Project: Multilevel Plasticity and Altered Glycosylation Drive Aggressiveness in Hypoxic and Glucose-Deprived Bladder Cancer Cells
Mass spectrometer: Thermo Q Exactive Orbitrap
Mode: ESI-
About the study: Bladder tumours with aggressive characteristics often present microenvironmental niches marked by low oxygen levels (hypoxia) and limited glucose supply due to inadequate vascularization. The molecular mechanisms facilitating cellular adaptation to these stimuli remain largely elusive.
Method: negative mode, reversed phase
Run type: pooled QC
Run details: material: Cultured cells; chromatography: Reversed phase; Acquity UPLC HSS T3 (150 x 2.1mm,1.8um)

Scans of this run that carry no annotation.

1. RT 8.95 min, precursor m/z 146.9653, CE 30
| Mass | intensity |
| --- | --- |
| 61.9872 | 999 |

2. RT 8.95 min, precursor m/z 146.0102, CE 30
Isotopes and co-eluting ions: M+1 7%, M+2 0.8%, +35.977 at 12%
| Mass | intensity |
| --- | --- |
| 61.9872 | 999 |

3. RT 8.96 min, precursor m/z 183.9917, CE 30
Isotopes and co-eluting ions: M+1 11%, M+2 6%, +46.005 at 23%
| Mass | intensity |
| --- | --- |
| 61.9870 | 229 |
| 68.9946 | 899 |
| 69.9978 | 198 |
| 90.0087 | 114 |
| 112.9849 | 982 |
| 113.9881 | 999 |
| 114.9895 | 62 |
| 116.9276 | 79 |
| 123.9520 | 52 |
| 164.8758 | 123 |

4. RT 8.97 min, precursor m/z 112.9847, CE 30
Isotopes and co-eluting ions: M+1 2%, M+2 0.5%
| Mass | intensity |
| --- | --- |
| 68.9946 | 999 |
| 112.9846 | 32 |

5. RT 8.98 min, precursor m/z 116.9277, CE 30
| Mass | intensity |
| --- | --- |
| 59.0126 | 6 |
| 66.0085 | 43 |
| 73.0284 | 9 |
| 90.0087 | 10 |
| 99.9248 | 253 |
| 100.9248 | 33 |
| 116.9277 | 999 |

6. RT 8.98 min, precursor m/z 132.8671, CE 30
| Mass | intensity |
| --- | --- |
| 61.9871 | 76 |
| 68.9945 | 999 |
| 112.9847 | 363 |
| 115.9196 | 113 |
| 132.8671 | 593 |

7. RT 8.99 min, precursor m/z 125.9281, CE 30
| Mass | intensity |
| --- | --- |
| 61.8950 | 64 |
| 83.9026 | 69 |
| 119.9706 | 84 |
| 125.9280 | 999 |

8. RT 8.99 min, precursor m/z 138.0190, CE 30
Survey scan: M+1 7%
| Mass | intensity |
| --- | --- |
| 75.0707 | 52 |
| 96.9592 | 244 |
| 108.0208 | 508 |
| 138.0190 | 999 |

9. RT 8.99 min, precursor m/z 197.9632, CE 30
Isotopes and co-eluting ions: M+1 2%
| Mass | intensity |
| --- | --- |
| 61.9872 | 999 |
| 68.9945 | 219 |
| 103.9755 | 599 |
| 112.9845 | 462 |
| 122.1478 | 67 |
| 162.8386 | 68 |
| 164.8864 | 74 |
| 177.7967 | 74 |

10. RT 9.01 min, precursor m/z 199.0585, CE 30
| Mass | intensity |
| --- | --- |
| 57.9745 | 262 |
| 61.9872 | 999 |
| 164.8990 | 60 |
| 185.9861 | 28 |
| 190.2461 | 31 |

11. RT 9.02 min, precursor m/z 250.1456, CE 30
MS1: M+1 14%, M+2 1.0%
| Mass | intensity |
| --- | --- |
| 51.9557 | 8 |
| 66.0935 | 10 |
| 68.9946 | 93 |
| 78.0921 | 12 |
| 112.9846 | 131 |
| 164.8975 | 22 |
| 205.1602 | 14 |
| 250.1456 | 999 |

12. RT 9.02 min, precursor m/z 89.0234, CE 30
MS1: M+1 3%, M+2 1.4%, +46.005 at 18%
| Mass | intensity |
| --- | --- |
| 53.6207 | 23 |
| 85.4429 | 27 |
| 89.0233 | 999 |

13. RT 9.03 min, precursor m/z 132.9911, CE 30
| Mass | intensity |
| --- | --- |
| 61.9871 | 59 |
| 63.9914 | 35 |
| 68.9946 | 999 |
| 112.9848 | 329 |
| 115.9198 | 156 |

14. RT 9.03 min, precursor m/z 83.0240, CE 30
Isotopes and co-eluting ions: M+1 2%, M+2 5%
| Mass | intensity |
| --- | --- |
| 53.6360 | 21 |
| 56.3278 | 28 |
| 56.5103 | 23 |
| 66.9578 | 26 |
| 72.2360 | 24 |
| 83.0240 | 999 |

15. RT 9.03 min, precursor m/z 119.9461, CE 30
| Mass | intensity |
| --- | --- |
| 61.9872 | 999 |
| 65.9971 | 21 |
| 70.0245 | 22 |
| 102.9223 | 53 |

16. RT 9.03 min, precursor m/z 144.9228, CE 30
| Mass | intensity |
| --- | --- |
| 66.0536 | 27 |
| 80.9947 | 305 |
| 83.0491 | 81 |
| 97.0546 | 32 |
| 99.0807 | 81 |
| 101.0595 | 38 |
| 115.9199 | 999 |
| 116.9274 | 35 |
| 118.0143 | 45 |

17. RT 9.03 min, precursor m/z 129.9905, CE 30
| Mass | intensity |
| --- | --- |
| 61.9871 | 999 |

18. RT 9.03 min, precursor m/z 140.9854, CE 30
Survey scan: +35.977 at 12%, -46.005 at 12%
| Mass | intensity |
| --- | --- |
| 68.9943 | 77 |
| 99.9249 | 999 |
| 107.9345 | 50 |
| 109.9329 | 59 |
| 113.8921 | 43 |

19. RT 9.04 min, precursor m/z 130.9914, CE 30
| Mass | intensity |
| --- | --- |
| 61.9872 | 999 |

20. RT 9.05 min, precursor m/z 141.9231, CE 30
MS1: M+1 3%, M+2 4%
| Mass | intensity |
| --- | --- |
| 99.9249 | 999 |
| 100.9249 | 43 |
| 109.9331 | 75 |
| 141.9231 | 66 |

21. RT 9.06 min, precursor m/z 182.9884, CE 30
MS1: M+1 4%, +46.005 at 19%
| Mass | intensity |
| --- | --- |
| 68.9946 | 565 |
| 112.9847 | 999 |

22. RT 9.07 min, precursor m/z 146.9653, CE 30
| Mass | intensity |
| --- | --- |
| 61.9872 | 999 |

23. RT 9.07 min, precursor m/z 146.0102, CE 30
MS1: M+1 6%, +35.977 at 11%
| Mass | intensity |
| --- | --- |
| 61.9872 | 999 |

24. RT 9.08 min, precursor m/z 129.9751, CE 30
| Mass | intensity |
| --- | --- |
| 61.9872 | 999 |

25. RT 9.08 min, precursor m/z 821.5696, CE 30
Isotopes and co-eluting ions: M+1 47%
| Mass | intensity |
| --- | --- |
| 61.9872 | 999 |
| 67.9307 | 26 |
| 160.8873 | 30 |
| 164.8858 | 47 |
| 281.2483 | 60 |
| 659.5387 | 42 |
| 733.1987 | 34 |
| 787.8237 | 36 |

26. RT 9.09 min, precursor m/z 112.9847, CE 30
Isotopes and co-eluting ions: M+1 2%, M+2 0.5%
| Mass | intensity |
| --- | --- |
| 68.9946 | 999 |
| 112.9848 | 30 |

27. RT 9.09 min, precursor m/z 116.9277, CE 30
| Mass | intensity |
| --- | --- |
| 66.0086 | 46 |
| 73.0282 | 18 |
| 99.9248 | 249 |
| 100.9249 | 23 |
| 116.9277 | 999 |

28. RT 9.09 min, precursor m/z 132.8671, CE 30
| Mass | intensity |
| --- | --- |
| 61.9870 | 33 |
| 63.9912 | 27 |
| 68.9946 | 999 |
| 112.9847 | 331 |
| 115.9201 | 122 |
| 132.8672 | 684 |

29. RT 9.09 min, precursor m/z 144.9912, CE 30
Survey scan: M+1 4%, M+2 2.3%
| Mass | intensity |
| --- | --- |
| 62.9027 | 27 |
| 80.9945 | 298 |
| 99.0803 | 79 |
| 101.0601 | 32 |
| 101.9503 | 33 |
| 115.9199 | 999 |
| 116.9199 | 37 |

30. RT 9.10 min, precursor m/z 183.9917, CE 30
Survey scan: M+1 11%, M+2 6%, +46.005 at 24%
| Mass | intensity |
| --- | --- |
| 61.9870 | 216 |
| 68.9946 | 850 |
| 69.9978 | 294 |
| 90.0089 | 208 |
| 112.9847 | 735 |
| 113.9881 | 999 |
| 114.9891 | 59 |
| 116.9275 | 88 |
| 164.8957 | 69 |
| 177.1193 | 52 |

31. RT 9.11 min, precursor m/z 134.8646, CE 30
| Mass | intensity |
| --- | --- |
| 65.0130 | 30 |
| 86.0808 | 18 |
| 95.1089 | 17 |
| 99.9247 | 76 |
| 134.8647 | 999 |

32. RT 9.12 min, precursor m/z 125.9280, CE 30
| Mass | intensity |
| --- | --- |
| 115.8568 | 73 |
| 118.9047 | 64 |
| 125.9280 | 999 |

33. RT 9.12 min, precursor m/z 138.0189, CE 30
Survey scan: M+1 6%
| Mass | intensity |
| --- | --- |
| 57.8982 | 65 |
| 96.9593 | 143 |
| 108.0208 | 446 |
| 138.0190 | 999 |

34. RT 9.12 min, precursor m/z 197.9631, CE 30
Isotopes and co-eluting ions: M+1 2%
| Mass | intensity |
| --- | --- |
| 50.9990 | 43 |
| 52.0314 | 40 |
| 61.9871 | 999 |
| 68.9945 | 88 |
| 103.9754 | 421 |
| 112.9849 | 263 |
| 160.8418 | 88 |
| 162.8388 | 293 |
| 164.8910 | 84 |
| 166.8396 | 53 |

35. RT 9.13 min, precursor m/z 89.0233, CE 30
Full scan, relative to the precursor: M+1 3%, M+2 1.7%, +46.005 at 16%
| Mass | intensity |
| --- | --- |
| 56.9848 | 29 |
| 74.6611 | 28 |
| 80.7983 | 25 |
| 89.0234 | 999 |

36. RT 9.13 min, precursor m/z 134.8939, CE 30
| Mass | intensity |
| --- | --- |
| 65.0133 | 27 |
| 76.9930 | 18 |
| 99.9243 | 38 |
| 109.0510 | 41 |
| 134.8938 | 999 |

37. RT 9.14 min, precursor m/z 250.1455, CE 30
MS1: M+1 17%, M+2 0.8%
| Mass | intensity |
| --- | --- |
| 56.9144 | 19 |
| 68.9945 | 130 |
| 80.1120 | 24 |
| 82.0260 | 23 |
| 100.0666 | 22 |
| 112.9848 | 305 |
| 154.1230 | 24 |
| 164.8899 | 48 |
| 250.1457 | 999 |

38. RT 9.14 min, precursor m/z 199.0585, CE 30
| Mass | intensity |
| --- | --- |
| 57.9745 | 243 |
| 61.9872 | 999 |
| 66.9482 | 25 |
| 69.0401 | 25 |
| 78.9426 | 23 |
| 92.1054 | 28 |
| 120.8512 | 25 |
| 162.8397 | 44 |
| 164.8369 | 34 |
| 164.8961 | 36 |

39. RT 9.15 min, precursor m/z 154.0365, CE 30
| Mass | intensity |
| --- | --- |
| 61.9871 | 71 |
| 70.9082 | 64 |
| 72.9318 | 60 |
| 85.0033 | 781 |
| 87.9995 | 153 |
| 126.9026 | 119 |
| 127.0255 | 999 |
| 154.0366 | 100 |

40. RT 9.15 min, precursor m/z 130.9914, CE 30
| Mass | intensity |
| --- | --- |
| 61.9871 | 999 |

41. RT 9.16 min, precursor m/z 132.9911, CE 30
| Mass | intensity |
| --- | --- |
| 63.9912 | 30 |
| 68.9946 | 999 |
| 112.9848 | 276 |
| 115.9200 | 130 |

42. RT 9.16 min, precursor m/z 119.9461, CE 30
| Mass | intensity |
| --- | --- |
| 61.9871 | 999 |
| 90.6229 | 23 |
| 97.4712 | 20 |
| 102.9224 | 32 |

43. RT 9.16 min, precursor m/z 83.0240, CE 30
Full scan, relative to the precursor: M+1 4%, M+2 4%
| Mass | intensity |
| --- | --- |
| 56.9234 | 22 |
| 66.9579 | 32 |
| 71.0617 | 24 |
| 83.0240 | 999 |

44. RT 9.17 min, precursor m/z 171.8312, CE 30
| Mass | intensity |
| --- | --- |
| 61.9871 | 96 |
| 80.9678 | 71 |
| 99.9249 | 162 |
| 115.9199 | 116 |
| 134.8646 | 891 |
| 136.8620 | 999 |
| 154.9468 | 585 |
| 164.8383 | 89 |
| 164.8914 | 97 |
| 171.8310 | 134 |

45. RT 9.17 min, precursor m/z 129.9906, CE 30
| Mass | intensity |
| --- | --- |
| 61.9871 | 999 |

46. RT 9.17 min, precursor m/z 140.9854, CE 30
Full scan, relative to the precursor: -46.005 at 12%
| Mass | intensity |
| --- | --- |
| 68.9945 | 67 |
| 77.0046 | 40 |
| 82.9806 | 37 |
| 99.9249 | 999 |
| 109.9331 | 76 |
| 116.9263 | 43 |

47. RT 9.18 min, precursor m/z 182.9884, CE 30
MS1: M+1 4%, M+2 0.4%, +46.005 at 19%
| Mass | intensity |
| --- | --- |
| 68.9945 | 636 |
| 112.9847 | 999 |

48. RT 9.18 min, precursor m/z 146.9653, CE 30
| Mass | intensity |
| --- | --- |
| 61.9872 | 999 |

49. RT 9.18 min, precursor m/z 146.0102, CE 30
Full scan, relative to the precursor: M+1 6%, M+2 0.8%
| Mass | intensity |
| --- | --- |
| 61.9871 | 999 |

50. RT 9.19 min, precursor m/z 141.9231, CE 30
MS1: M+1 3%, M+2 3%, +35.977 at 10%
| Mass | intensity |
| --- | --- |
| 99.9249 | 999 |
| 100.9252 | 47 |
| 109.9331 | 50 |
| 141.9228 | 42 |

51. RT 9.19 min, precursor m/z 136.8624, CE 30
| Mass | intensity |
| --- | --- |
| 66.0085 | 86 |
| 69.9056 | 51 |
| 71.0950 | 45 |
| 93.0336 | 209 |
| 99.9245 | 53 |
| 108.0210 | 89 |
| 109.0511 | 310 |
| 118.9969 | 50 |
| 136.8623 | 999 |

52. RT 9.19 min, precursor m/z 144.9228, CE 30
| Mass | intensity |
| --- | --- |
| 80.9946 | 396 |
| 83.0493 | 68 |
| 99.0809 | 51 |
| 101.0602 | 70 |
| 101.9508 | 46 |
| 115.9199 | 999 |
| 116.9199 | 60 |
| 127.0877 | 34 |

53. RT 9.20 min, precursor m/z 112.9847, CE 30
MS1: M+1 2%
| Mass | intensity |
| --- | --- |
| 68.9946 | 999 |
| 112.9847 | 35 |

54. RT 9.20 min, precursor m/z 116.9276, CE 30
| Mass | intensity |
| --- | --- |
| 59.0126 | 6 |
| 66.0085 | 42 |
| 73.0282 | 6 |
| 90.0084 | 5 |
| 99.9249 | 245 |
| 100.9250 | 27 |
| 116.9277 | 999 |

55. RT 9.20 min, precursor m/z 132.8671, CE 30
| Mass | intensity |
| --- | --- |
| 61.9870 | 29 |
| 68.9945 | 999 |
| 112.9847 | 318 |
| 115.9196 | 133 |
| 132.8671 | 669 |

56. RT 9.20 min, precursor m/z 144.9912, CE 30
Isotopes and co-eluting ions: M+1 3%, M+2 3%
| Mass | intensity |
| --- | --- |
| 74.0447 | 34 |
| 80.9948 | 406 |
| 83.0491 | 53 |
| 99.0807 | 51 |
| 101.0597 | 50 |
| 101.9510 | 33 |
| 102.9228 | 42 |
| 115.9200 | 999 |
| 116.9198 | 66 |
| 118.0153 | 48 |

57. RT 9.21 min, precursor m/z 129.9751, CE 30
| Mass | intensity |
| --- | --- |
| 61.9871 | 999 |

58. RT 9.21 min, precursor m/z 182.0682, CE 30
| Mass | intensity |
| --- | --- |
| 68.9945 | 606 |
| 112.9846 | 999 |

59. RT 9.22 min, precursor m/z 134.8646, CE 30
| Mass | intensity |
| --- | --- |
| 70.9279 | 20 |
| 92.0240 | 18 |
| 99.9247 | 31 |
| 109.0511 | 31 |
| 134.8647 | 999 |

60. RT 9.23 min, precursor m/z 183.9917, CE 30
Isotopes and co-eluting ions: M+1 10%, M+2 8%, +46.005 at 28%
| Mass | intensity |
| --- | --- |
| 61.9873 | 104 |
| 68.9946 | 937 |
| 69.9979 | 282 |
| 90.0087 | 53 |
| 112.9847 | 837 |
| 113.9881 | 999 |
| 116.9281 | 69 |
| 141.1488 | 49 |
| 155.9190 | 52 |
| 164.8883 | 78 |

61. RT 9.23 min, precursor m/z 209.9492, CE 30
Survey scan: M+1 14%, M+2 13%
| Mass | intensity |
| --- | --- |
| 61.9871 | 999 |
| 73.8969 | 62 |
| 91.0820 | 71 |
| 97.0246 | 75 |
| 103.1117 | 74 |
| 121.0289 | 161 |
| 164.8904 | 155 |
| 164.9146 | 94 |
| 209.9497 | 188 |

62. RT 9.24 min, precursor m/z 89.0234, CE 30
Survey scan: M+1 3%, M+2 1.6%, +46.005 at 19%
| Mass | intensity |
| --- | --- |
| 60.1078 | 27 |
| 60.5122 | 26 |
| 66.7788 | 25 |
| 66.9628 | 28 |
| 75.6363 | 32 |
| 76.6735 | 28 |
| 82.6671 | 31 |
| 89.0234 | 999 |

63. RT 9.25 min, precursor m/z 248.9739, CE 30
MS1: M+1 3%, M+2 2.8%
| Mass | intensity |
| --- | --- |
| 68.9944 | 699 |
| 112.9844 | 649 |
| 148.0788 | 646 |
| 164.8379 | 702 |
| 164.8882 | 999 |
| 202.1656 | 618 |
| 238.0547 | 627 |
| 248.9750 | 944 |

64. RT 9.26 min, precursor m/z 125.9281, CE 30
| Mass | intensity |
| --- | --- |
| 52.9414 | 53 |
| 54.0545 | 46 |
| 56.0292 | 70 |
| 78.0132 | 59 |
| 112.9370 | 60 |
| 125.9282 | 999 |

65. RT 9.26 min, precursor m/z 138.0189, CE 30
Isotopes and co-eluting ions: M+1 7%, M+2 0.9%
| Mass | intensity |
| --- | --- |
| 65.9231 | 58 |
| 96.9591 | 121 |
| 108.0205 | 451 |
| 112.8684 | 53 |
| 138.0190 | 999 |

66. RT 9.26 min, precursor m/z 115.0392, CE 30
| Mass | intensity |
| --- | --- |
| 68.9944 | 65 |
| 71.0124 | 95 |
| 71.0489 | 376 |
| 97.9303 | 93 |
| 99.9249 | 999 |
| 115.0389 | 75 |

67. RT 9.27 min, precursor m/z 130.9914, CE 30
| Mass | intensity |
| --- | --- |
| 61.9871 | 999 |

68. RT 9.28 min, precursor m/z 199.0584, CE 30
| Mass | intensity |
| --- | --- |
| 57.9744 | 163 |
| 61.9872 | 999 |
| 143.0699 | 39 |
| 162.8388 | 188 |
| 164.8355 | 176 |

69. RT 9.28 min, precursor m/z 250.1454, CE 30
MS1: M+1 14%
| Mass | intensity |
| --- | --- |
| 68.9945 | 179 |
| 112.9846 | 350 |
| 164.8647 | 40 |
| 164.8953 | 56 |
| 217.1668 | 39 |
| 250.1454 | 999 |

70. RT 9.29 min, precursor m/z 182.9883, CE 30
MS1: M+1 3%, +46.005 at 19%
| Mass | intensity |
| --- | --- |
| 68.9946 | 597 |
| 112.9847 | 999 |

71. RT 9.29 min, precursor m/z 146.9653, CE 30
| Mass | intensity |
| --- | --- |
| 61.9872 | 999 |

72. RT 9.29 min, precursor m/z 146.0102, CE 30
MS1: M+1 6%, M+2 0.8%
| Mass | intensity |
| --- | --- |
| 61.9871 | 999 |

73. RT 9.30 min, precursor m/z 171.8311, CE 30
| Mass | intensity |
| --- | --- |
| 61.9871 | 115 |
| 99.9248 | 122 |
| 115.9199 | 99 |
| 134.1683 | 47 |
| 134.8647 | 999 |
| 136.8621 | 965 |
| 154.9469 | 398 |
| 164.8874 | 79 |
| 164.9452 | 52 |
| 171.8312 | 92 |

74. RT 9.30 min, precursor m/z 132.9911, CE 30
| Mass | intensity |
| --- | --- |
| 68.9946 | 999 |
| 112.9847 | 318 |
| 115.9198 | 146 |

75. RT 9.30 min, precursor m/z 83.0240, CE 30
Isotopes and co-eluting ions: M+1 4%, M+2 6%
| Mass | intensity |
| --- | --- |
| 66.9578 | 43 |
| 79.0092 | 26 |
| 83.0240 | 999 |

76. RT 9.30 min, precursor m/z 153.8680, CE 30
| Mass | intensity |
| --- | --- |
| 85.0031 | 428 |
| 87.9995 | 78 |
| 103.9943 | 55 |
| 127.0253 | 572 |
| 134.1463 | 43 |
| 153.8679 | 999 |

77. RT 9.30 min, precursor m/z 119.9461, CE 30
| Mass | intensity |
| --- | --- |
| 61.9872 | 999 |
| 102.9224 | 31 |
| 113.1321 | 26 |

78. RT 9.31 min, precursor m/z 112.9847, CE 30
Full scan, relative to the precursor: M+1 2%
| Mass | intensity |
| --- | --- |
| 68.9945 | 999 |
| 112.9847 | 30 |

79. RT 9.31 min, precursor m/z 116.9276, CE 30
| Mass | intensity |
| --- | --- |
| 59.0127 | 6 |
| 66.0086 | 46 |
| 73.0282 | 26 |
| 90.0087 | 8 |
| 99.9249 | 270 |
| 100.9248 | 25 |
| 116.9278 | 999 |

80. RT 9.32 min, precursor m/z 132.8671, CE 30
| Mass | intensity |
| --- | --- |
| 61.9872 | 33 |
| 63.9911 | 27 |
| 68.9945 | 999 |
| 112.9846 | 317 |
| 115.9197 | 151 |
| 132.8671 | 848 |

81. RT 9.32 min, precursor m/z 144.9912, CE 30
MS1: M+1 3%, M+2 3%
| Mass | intensity |
| --- | --- |
| 59.0125 | 40 |
| 63.9786 | 47 |
| 80.9948 | 433 |
| 83.0490 | 102 |
| 99.0806 | 72 |
| 101.0598 | 101 |
| 101.9512 | 52 |
| 115.9199 | 999 |

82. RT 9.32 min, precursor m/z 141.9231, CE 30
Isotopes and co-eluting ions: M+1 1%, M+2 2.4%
| Mass | intensity |
| --- | --- |
| 99.9248 | 999 |
| 100.9250 | 39 |
| 109.9332 | 63 |
| 141.9233 | 66 |

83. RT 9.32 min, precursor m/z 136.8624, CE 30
| Mass | intensity |
| --- | --- |
| 61.9874 | 46 |
| 66.0088 | 54 |
| 93.0335 | 233 |
| 97.9384 | 57 |
| 108.0208 | 105 |
| 109.0512 | 244 |
| 136.8623 | 999 |

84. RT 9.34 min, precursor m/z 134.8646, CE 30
| Mass | intensity |
| --- | --- |
| 61.9871 | 18 |
| 65.0133 | 20 |
| 92.0242 | 16 |
| 99.9246 | 81 |
| 109.0512 | 18 |
| 134.8647 | 999 |

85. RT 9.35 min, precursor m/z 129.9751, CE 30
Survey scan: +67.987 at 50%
| Mass | intensity |
| --- | --- |
| 61.9871 | 999 |

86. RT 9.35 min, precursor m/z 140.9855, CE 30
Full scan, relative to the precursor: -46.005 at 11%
| Mass | intensity |
| --- | --- |
| 61.9496 | 30 |
| 68.9944 | 43 |
| 99.9249 | 999 |
| 109.9329 | 80 |

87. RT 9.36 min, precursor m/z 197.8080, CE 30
| Mass | intensity |
| --- | --- |
| 61.9871 | 141 |
| 103.9755 | 93 |
| 112.9845 | 43 |
| 160.8417 | 422 |
| 162.8387 | 999 |
| 164.8968 | 36 |
| 164.9443 | 30 |
| 168.1745 | 27 |
| 190.7994 | 27 |
| 197.8080 | 572 |

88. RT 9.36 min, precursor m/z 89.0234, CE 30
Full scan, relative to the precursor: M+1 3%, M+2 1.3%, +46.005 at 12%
| Mass | intensity |
| --- | --- |
| 50.4680 | 23 |
| 51.6512 | 26 |
| 58.3796 | 25 |
| 62.3043 | 25 |
| 63.7041 | 31 |
| 66.1720 | 26 |
| 69.8389 | 25 |
| 89.0235 | 999 |

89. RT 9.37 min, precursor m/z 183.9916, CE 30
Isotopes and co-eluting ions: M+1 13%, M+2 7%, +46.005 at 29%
| Mass | intensity |
| --- | --- |
| 61.9871 | 63 |
| 68.9946 | 900 |
| 69.9979 | 252 |
| 90.0089 | 98 |
| 112.9847 | 999 |
| 113.9882 | 740 |
| 114.9888 | 89 |
| 116.9276 | 72 |
| 164.8433 | 69 |
| 164.8951 | 81 |

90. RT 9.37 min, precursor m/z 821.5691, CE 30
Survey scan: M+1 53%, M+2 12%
| Mass | intensity |
| --- | --- |
| 61.9871 | 999 |
| 116.9277 | 40 |
| 164.8879 | 37 |
| 164.8997 | 48 |
| 281.2504 | 146 |
| 411.2003 | 34 |
| 431.9392 | 40 |
| 563.8080 | 38 |
| 659.5496 | 41 |
| 788.1046 | 61 |

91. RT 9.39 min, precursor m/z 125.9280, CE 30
| Mass | intensity |
| --- | --- |
| 55.0044 | 55 |
| 63.8482 | 58 |
| 80.7251 | 75 |
| 88.3376 | 63 |
| 91.4645 | 69 |
| 92.6287 | 83 |
| 125.9279 | 999 |

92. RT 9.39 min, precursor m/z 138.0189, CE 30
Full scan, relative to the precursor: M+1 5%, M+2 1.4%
| Mass | intensity |
| --- | --- |
| 57.0201 | 78 |
| 68.9269 | 74 |
| 76.0785 | 92 |
| 96.9590 | 334 |
| 108.0204 | 446 |
| 138.0194 | 999 |

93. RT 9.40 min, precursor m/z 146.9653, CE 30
| Mass | intensity |
| --- | --- |
| 61.9872 | 999 |

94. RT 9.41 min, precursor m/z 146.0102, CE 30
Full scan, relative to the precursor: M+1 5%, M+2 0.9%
| Mass | intensity |
| --- | --- |
| 61.9872 | 999 |

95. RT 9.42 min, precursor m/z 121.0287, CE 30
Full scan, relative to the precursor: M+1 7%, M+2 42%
| Mass | intensity |
| --- | --- |
| 50.7322 | 48 |
| 57.1694 | 51 |
| 61.9871 | 425 |
| 82.8104 | 56 |
| 93.0334 | 121 |
| 95.8304 | 59 |
| 112.2481 | 65 |
| 121.0285 | 999 |

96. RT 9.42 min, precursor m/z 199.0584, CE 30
| Mass | intensity |
| --- | --- |
| 57.9744 | 77 |
| 61.9872 | 999 |
| 83.0607 | 35 |
| 86.0034 | 32 |
| 129.9021 | 33 |
| 162.8387 | 671 |
| 164.8355 | 477 |
| 164.8734 | 41 |
| 164.9050 | 33 |
| 168.8327 | 32 |

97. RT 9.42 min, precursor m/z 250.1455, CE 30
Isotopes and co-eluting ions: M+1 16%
| Mass | intensity |
| --- | --- |
| 68.9947 | 89 |
| 78.9126 | 44 |
| 112.9846 | 216 |
| 134.9886 | 53 |
| 164.8844 | 77 |
| 164.9307 | 56 |
| 250.1458 | 999 |

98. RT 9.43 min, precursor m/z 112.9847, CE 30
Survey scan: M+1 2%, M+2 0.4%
| Mass | intensity |
| --- | --- |
| 68.9945 | 999 |
| 112.9846 | 30 |

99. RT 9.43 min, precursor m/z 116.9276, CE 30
| Mass | intensity |
| --- | --- |
| 66.0086 | 50 |
| 73.0283 | 21 |
| 90.0086 | 10 |
| 99.9249 | 271 |
| 100.9251 | 32 |
| 116.9277 | 999 |

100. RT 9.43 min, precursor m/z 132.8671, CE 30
| Mass | intensity |
| --- | --- |
| 68.9946 | 999 |
| 112.9848 | 315 |
| 115.9198 | 141 |
| 132.8673 | 819 |
